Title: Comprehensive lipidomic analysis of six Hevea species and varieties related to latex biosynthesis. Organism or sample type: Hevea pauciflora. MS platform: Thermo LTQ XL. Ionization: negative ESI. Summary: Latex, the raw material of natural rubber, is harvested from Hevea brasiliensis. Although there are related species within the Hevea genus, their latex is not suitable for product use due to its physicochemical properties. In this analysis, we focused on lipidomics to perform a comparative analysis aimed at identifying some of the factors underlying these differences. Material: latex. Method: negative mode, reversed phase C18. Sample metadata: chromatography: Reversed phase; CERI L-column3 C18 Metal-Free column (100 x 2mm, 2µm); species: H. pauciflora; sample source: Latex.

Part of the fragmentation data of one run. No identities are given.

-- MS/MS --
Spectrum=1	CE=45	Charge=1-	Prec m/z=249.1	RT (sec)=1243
230.3: 76
181.2: 69
181.1: 82
170.5: 92
161.9: 86
127.8: 78
121.8: 100
106.0: 74

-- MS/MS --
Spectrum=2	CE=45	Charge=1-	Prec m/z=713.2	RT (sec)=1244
713.2: 100
669.2: 26
437.6: 18
428.8: 17
401.5: 17
387.8: 20
370.0: 18
292.9: 18
279.9: 17
266.5: 18
187.9: 18
165.4: 18
143.9: 17
124.4: 17

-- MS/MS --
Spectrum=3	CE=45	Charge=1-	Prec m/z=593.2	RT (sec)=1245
593.2: 100
491.1: 32
402.6: 40
326.2: 32
292.4: 34
237.6: 32
234.6: 31
223.2: 40
190.9: 31
187.5: 37
149.3: 37
122.2: 36
107.3: 32
107.3: 34

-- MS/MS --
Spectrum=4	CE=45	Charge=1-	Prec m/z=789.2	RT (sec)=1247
789.2: 100
783.4: 16
604.5: 18
552.3: 17
357.2: 18
350.1: 16
346.5: 16
292.6: 16
189.7: 16
137.0: 20
136.5: 17
117.9: 17
114.2: 16
103.0: 17

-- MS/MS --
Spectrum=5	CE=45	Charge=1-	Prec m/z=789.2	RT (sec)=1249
789.2: 100
697.9: 15
393.6: 16
326.2: 13
306.0: 13
292.3: 14
278.6: 14
260.9: 14
188.1: 14
168.3: 14
137.1: 18
131.1: 16
121.3: 15
113.2: 14

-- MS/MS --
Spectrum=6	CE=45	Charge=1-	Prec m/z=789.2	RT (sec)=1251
789.2: 100
718.4: 20
622.7: 15
613.6: 14
430.4: 17
350.0: 16
255.5: 16
208.0: 15
162.3: 15
155.9: 18
147.8: 15
120.7: 14
105.8: 14
100.7: 14

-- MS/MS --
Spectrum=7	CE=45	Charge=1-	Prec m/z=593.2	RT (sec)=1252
593.2: 100
571.4: 25
388.7: 21
370.1: 23
278.8: 28
239.5: 27
221.0: 38
206.1: 22
181.8: 24
179.0: 23
145.6: 21
143.0: 22
109.2: 26
100.5: 22

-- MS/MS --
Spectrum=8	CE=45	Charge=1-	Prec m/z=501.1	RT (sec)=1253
501.1: 100
494.6: 32
477.5: 31
424.2: 34
363.0: 32
270.8: 31
244.0: 37
192.5: 32
172.6: 38
144.3: 35
139.0: 33
135.0: 31
134.1: 31
123.1: 33

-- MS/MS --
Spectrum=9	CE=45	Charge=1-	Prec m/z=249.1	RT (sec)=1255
218.3: 96
163.3: 89
158.8: 91
149.3: 78
145.4: 83
131.8: 100
121.6: 81
101.4: 70

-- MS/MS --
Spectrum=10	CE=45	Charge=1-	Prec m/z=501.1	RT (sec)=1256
501.1: 100
483.4: 24
469.6: 22
406.5: 22
315.9: 21
281.4: 20
280.7: 20
278.2: 19
236.5: 22
219.8: 21
148.6: 20
123.8: 19
116.1: 22
111.4: 20

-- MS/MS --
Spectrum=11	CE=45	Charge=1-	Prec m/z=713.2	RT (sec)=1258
713.2: 100
670.2: 41
669.2: 66
572.1: 37
553.4: 39
319.4: 35
254.5: 37
251.3: 36
211.0: 39
169.3: 37
168.8: 38
167.5: 34
137.2: 37
118.4: 40

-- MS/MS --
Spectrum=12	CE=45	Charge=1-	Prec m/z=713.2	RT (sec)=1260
713.2: 100
669.2: 23
666.4: 23
386.3: 24
345.1: 20
311.8: 21
280.8: 25
265.5: 21
231.5: 21
225.7: 22
208.8: 20
140.9: 22
111.1: 20
106.4: 21

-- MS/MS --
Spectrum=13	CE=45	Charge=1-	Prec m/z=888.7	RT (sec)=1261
742.9: 100
597.9: 80
527.0: 77
379.0: 73
342.3: 93
260.0: 100
247.5: 91
221.4: 100
170.7: 81
154.9: 85
134.4: 90
123.1: 90
121.0: 85
111.4: 87

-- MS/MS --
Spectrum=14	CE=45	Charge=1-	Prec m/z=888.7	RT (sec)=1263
886.8: 49
878.3: 53
842.7: 100
826.0: 44
825.2: 51
539.9: 50
470.8: 41
437.1: 53
307.3: 49
287.5: 43
279.9: 45
223.7: 50
104.8: 43
100.6: 41

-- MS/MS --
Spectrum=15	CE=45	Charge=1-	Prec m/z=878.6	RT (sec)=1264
878.7: 100
842.7: 92
709.2: 42
669.4: 41
631.5: 40
504.3: 41
493.8: 42
451.9: 39
398.7: 50
393.6: 42
286.4: 46
233.3: 47
188.6: 41
103.4: 55

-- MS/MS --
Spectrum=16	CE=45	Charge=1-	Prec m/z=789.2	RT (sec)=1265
789.2: 100
717.4: 15
617.6: 18
597.2: 13
403.1: 14
398.5: 15
387.4: 16
284.5: 14
161.5: 15
114.1: 14
113.2: 14
111.8: 12
111.7: 15

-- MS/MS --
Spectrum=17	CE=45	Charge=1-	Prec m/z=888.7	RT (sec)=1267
842.7: 100
833.0: 24
746.2: 23
626.2: 26
299.1: 24
296.7: 24
291.8: 24
290.0: 26
244.7: 25
243.1: 26
235.4: 22
170.8: 24
144.3: 25
101.1: 23

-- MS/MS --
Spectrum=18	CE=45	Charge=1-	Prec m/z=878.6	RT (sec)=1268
878.6: 100
842.7: 51
474.2: 24
468.9: 26
441.9: 28
353.1: 23
268.2: 24
245.1: 27
233.5: 28
199.0: 27
137.6: 26
111.9: 27
111.6: 28
105.3: 24

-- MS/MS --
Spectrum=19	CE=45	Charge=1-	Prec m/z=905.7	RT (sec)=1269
905.7: 100
799.6: 57
729.1: 68
728.9: 59
708.0: 64
242.1: 55
235.9: 57
208.7: 52
199.2: 64
135.5: 50
125.6: 53
121.1: 71
121.0: 49
105.7: 48

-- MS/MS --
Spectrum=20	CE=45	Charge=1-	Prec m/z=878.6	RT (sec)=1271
878.6: 100
843.7: 32
842.7: 45
580.5: 27
573.5: 26
538.1: 31
367.9: 26
303.0: 29
188.5: 24
108.5: 26
105.4: 26
104.1: 26
104.1: 28
101.7: 27

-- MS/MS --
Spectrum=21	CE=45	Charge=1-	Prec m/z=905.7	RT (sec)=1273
905.7: 100
816.2: 67
591.8: 57
383.5: 55
265.9: 60
246.0: 56
205.6: 58
188.2: 62
136.4: 56
123.9: 52
115.1: 65
115.0: 56
114.9: 53
105.6: 60

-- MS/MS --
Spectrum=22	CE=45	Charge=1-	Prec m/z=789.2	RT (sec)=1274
789.2: 100
742.4: 13
701.7: 14
454.0: 15
438.2: 15
354.8: 13
332.3: 17
307.3: 14
169.1: 13
153.7: 12
142.7: 13
140.9: 14
112.6: 14
102.1: 13

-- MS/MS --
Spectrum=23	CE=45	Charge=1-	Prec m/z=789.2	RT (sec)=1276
789.2: 100
723.8: 14
639.8: 14
407.4: 12
329.8: 14
218.2: 14
212.4: 12
199.8: 15
175.0: 13
146.8: 14
131.7: 12
126.3: 13
111.2: 13
107.5: 13

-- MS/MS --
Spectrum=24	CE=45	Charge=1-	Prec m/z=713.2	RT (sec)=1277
713.2: 100
703.2: 20
669.2: 62
446.5: 20
314.7: 18
287.0: 18
215.8: 19
173.1: 19
172.9: 17
163.2: 18
122.9: 20
114.2: 18
107.3: 18

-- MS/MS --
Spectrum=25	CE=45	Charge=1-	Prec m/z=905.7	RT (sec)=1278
822.9: 86
688.8: 100
547.5: 87
483.7: 84
332.9: 94
320.5: 95
320.0: 86
290.4: 93
204.7: 85
198.3: 84
196.6: 84
108.6: 84
103.9: 93
101.3: 85

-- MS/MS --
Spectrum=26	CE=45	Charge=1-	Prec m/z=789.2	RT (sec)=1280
789.2: 100
755.1: 14
555.6: 14
278.9: 13
265.4: 14
263.1: 16
227.1: 13
188.3: 13
153.8: 15
149.4: 15
141.5: 13
127.4: 13
124.9: 13
110.8: 14

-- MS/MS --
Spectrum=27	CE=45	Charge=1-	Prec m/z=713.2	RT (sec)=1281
713.2: 100
669.2: 31
569.4: 19
519.9: 19
428.5: 18
358.9: 20
304.3: 22
255.3: 17
206.7: 18
170.6: 18
160.7: 18
153.7: 20
122.3: 19
118.7: 19

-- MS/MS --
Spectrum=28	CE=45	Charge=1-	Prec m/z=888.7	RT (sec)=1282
800.4: 82
643.5: 100
355.4: 88
355.1: 95
287.5: 90
201.5: 84
198.2: 98
178.1: 91
163.6: 85
130.4: 84
129.0: 88
128.2: 87
120.6: 79
100.9: 86

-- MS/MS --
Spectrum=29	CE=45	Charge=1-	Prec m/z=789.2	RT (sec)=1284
789.2: 100
751.5: 17
469.0: 18
344.3: 14
251.0: 14
191.9: 14
187.7: 15
184.6: 16
176.2: 13
164.7: 15
162.8: 16
128.7: 14
112.2: 17
111.1: 15

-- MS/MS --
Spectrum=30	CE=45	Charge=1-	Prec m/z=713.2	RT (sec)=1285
713.2: 100
670.2: 32
669.2: 42
574.8: 30
573.2: 28
480.0: 31
468.0: 34
417.4: 27
386.9: 33
353.9: 32
275.0: 31
239.2: 43
147.1: 30
145.0: 29

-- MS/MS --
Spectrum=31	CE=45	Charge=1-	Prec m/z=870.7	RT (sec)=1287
824.7: 100
375.3: 32
343.2: 48
320.7: 40
284.6: 35
234.5: 32
211.0: 33
176.3: 32
141.7: 42
141.3: 36
141.0: 34
117.8: 33

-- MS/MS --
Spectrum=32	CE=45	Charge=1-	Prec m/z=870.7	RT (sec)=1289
824.7: 100
625.0: 48
573.5: 53
370.6: 54
342.7: 49
314.2: 51
274.0: 58
261.0: 49
245.3: 55
221.7: 51
191.2: 55
173.1: 51
131.6: 58
110.7: 53

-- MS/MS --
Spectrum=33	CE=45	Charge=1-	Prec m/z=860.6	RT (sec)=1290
860.6: 100
592.2: 76
556.1: 73
519.1: 61
492.3: 60
487.4: 60
336.2: 75
283.8: 65
238.3: 66
201.0: 60
177.3: 67
148.4: 66
140.8: 59
108.4: 60

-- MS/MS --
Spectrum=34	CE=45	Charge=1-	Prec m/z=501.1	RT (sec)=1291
501.1: 100
417.5: 45
385.7: 40
376.3: 45
348.4: 51
338.6: 44
294.4: 38
182.3: 45
166.8: 38
153.2: 46
136.6: 41
119.6: 37
117.7: 41

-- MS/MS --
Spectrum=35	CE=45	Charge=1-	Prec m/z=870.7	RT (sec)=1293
824.7: 100
800.4: 25
723.4: 25
554.6: 24
534.6: 24
385.1: 23
379.8: 23
373.4: 30
201.7: 24
149.4: 25
142.6: 25
120.8: 24
104.5: 23
102.9: 25

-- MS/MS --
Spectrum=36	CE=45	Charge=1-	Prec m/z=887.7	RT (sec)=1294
714.2: 93
501.0: 92
423.6: 88
404.2: 90
257.3: 78
229.0: 95
196.4: 89
155.6: 100
132.1: 86
126.8: 77
124.3: 87
111.2: 84
103.0: 86

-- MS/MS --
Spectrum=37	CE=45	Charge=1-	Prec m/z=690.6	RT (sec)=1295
690.6: 100
578.5: 28
483.6: 27
390.7: 33
368.0: 27
224.3: 32
215.4: 32
213.4: 26
199.6: 27
179.7: 28
142.1: 26
131.3: 27
130.7: 27
125.3: 31

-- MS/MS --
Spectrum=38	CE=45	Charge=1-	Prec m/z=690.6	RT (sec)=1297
690.6: 100
654.6: 65
524.2: 44
462.7: 51
358.0: 46
316.0: 56
299.0: 44
275.8: 41
251.1: 44
145.1: 47
125.5: 45
122.9: 50
109.4: 44
104.7: 43

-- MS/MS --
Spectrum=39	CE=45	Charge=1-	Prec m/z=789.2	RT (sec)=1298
789.2: 100
733.0: 15
397.6: 12
339.1: 11
268.9: 11
203.2: 12
201.4: 11
184.8: 12
161.6: 11
138.1: 13
131.6: 12
123.7: 12
119.5: 11
111.3: 12

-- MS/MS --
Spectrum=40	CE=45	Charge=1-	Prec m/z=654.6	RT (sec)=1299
654.6: 100
530.6: 14
404.9: 12
262.3: 12
251.3: 17
240.2: 13
232.3: 12
226.1: 14
221.5: 15
150.0: 14
138.6: 15
132.4: 15
122.9: 13
104.7: 14

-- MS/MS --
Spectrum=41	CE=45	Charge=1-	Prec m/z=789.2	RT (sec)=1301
789.2: 100
691.7: 12
487.3: 13
479.8: 10
345.9: 12
339.6: 10
330.3: 12
327.8: 13
305.5: 12
282.7: 12
257.6: 11
148.2: 11
129.3: 11
109.2: 12

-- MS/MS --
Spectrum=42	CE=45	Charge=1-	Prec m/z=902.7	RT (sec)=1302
856.7: 100
719.1: 54
574.9: 59
315.0: 49
259.1: 57
208.6: 50
152.5: 61
141.2: 54
133.3: 56
117.2: 70
104.8: 51
101.1: 43

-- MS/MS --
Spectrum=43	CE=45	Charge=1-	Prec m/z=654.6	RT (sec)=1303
654.6: 100
569.0: 27
540.4: 24
529.1: 28
443.3: 29
382.0: 26
274.4: 25
228.4: 28
184.1: 25
132.7: 24
131.7: 33
109.3: 25
105.6: 30
101.9: 26

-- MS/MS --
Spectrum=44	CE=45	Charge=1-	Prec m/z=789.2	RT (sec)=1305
789.2: 100
760.0: 14
550.9: 13
478.0: 14
453.9: 15
417.8: 13
361.8: 14
318.7: 13
314.5: 13
288.1: 14
271.7: 14
145.6: 14
141.8: 14
110.1: 13

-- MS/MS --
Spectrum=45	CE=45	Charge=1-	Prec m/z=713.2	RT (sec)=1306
713.2: 100
669.2: 56
666.6: 28
426.4: 24
390.0: 24
331.0: 32
326.5: 28
298.8: 25
262.7: 27
212.1: 30
178.3: 24
166.9: 23
111.9: 24
104.2: 24

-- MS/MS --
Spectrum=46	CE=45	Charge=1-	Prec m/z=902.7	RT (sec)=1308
861.2: 89
721.1: 100
691.8: 82
652.5: 90
402.8: 83
304.0: 100
262.0: 77
154.9: 86
150.6: 79
141.9: 77
131.0: 93
122.3: 79
116.8: 91
110.4: 76

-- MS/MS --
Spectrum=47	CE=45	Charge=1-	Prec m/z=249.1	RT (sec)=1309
249.2: 100
240.2: 59
211.2: 65
201.8: 59
142.1: 62
129.3: 75
116.5: 65
113.4: 67
112.2: 58
112.0: 70
107.7: 70
101.7: 61

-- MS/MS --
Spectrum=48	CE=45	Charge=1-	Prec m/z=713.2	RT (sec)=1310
713.2: 100
670.2: 25
669.2: 56
549.1: 22
458.0: 22
433.0: 21
422.5: 22
385.5: 23
300.9: 22
235.8: 21
172.2: 21
143.3: 21
134.7: 22
105.3: 21

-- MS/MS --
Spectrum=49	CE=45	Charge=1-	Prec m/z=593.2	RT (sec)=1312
593.2: 100
561.4: 49
475.5: 48
219.6: 51
217.0: 47
171.9: 45
167.9: 49
163.9: 49
137.7: 44
133.6: 49
108.3: 61
104.5: 50
104.1: 49
102.8: 43

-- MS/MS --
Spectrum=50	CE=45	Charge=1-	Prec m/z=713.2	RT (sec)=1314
713.2: 100
669.2: 44
445.3: 31
369.9: 30
285.7: 40
192.5: 33
180.9: 32
151.3: 26
143.3: 30
142.4: 31
129.1: 34
123.5: 32
108.4: 34
105.4: 29

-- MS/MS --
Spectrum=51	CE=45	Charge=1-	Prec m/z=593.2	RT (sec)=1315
593.2: 100
530.4: 26
476.3: 24
464.7: 24
423.8: 35
362.7: 24
275.3: 25
261.9: 23
254.5: 24
197.5: 23
154.0: 25
124.9: 24
108.7: 27
104.7: 24

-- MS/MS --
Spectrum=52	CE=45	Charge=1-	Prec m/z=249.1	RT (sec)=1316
245.1: 94
224.3: 78
197.9: 93
167.6: 82
154.9: 84
153.3: 100
116.1: 76
107.8: 77

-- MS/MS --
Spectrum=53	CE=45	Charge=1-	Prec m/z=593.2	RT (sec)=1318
593.2: 100
563.9: 29
488.6: 27
479.2: 25
469.6: 24
392.3: 24
294.6: 24
225.8: 24
217.3: 25
169.2: 25
158.4: 24
123.6: 25
111.8: 29
103.1: 26

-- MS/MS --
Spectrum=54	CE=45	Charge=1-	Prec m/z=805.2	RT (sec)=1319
805.2: 100
472.7: 40
387.3: 41
363.2: 40
240.4: 39
240.4: 42
172.4: 40
140.5: 37
133.2: 43
120.1: 37
115.2: 38
109.5: 36

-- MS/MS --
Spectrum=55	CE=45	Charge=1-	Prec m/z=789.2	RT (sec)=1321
789.2: 100
477.8: 11
317.2: 11
261.3: 12
242.5: 11
208.0: 12
198.8: 12
132.9: 12
125.9: 11
107.6: 11

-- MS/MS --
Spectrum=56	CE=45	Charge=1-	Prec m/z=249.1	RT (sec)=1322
249.1: 100
204.9: 41
187.7: 37
128.6: 39
118.9: 34
108.6: 42

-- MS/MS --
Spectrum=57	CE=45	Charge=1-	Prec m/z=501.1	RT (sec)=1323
501.1: 100
441.9: 25
352.9: 23
347.3: 21
345.7: 21
317.6: 22
296.7: 21
286.4: 24
260.0: 23
206.0: 23
156.8: 21
140.0: 25
113.2: 23
104.9: 22

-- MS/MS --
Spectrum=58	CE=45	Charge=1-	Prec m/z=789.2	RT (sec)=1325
789.2: 100
654.3: 13
625.3: 12
539.7: 12
525.4: 12
508.1: 11
431.0: 11
329.6: 13
287.1: 13
235.3: 16
228.4: 12
182.4: 11
143.6: 11
107.2: 12

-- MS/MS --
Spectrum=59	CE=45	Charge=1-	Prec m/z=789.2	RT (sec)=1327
789.2: 100
588.8: 11
492.5: 11
310.5: 10
260.8: 12
224.9: 10
183.2: 11
153.3: 10
148.7: 11
131.4: 11
126.5: 10
115.6: 12
114.7: 10
110.6: 13

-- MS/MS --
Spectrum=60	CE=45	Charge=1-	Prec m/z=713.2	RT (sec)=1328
713.2: 100
671.1: 28
357.8: 25
288.1: 26
263.7: 26
206.9: 25
167.4: 24
158.7: 30
158.0: 24
154.6: 23
126.8: 23
120.3: 24
110.5: 24
104.3: 25
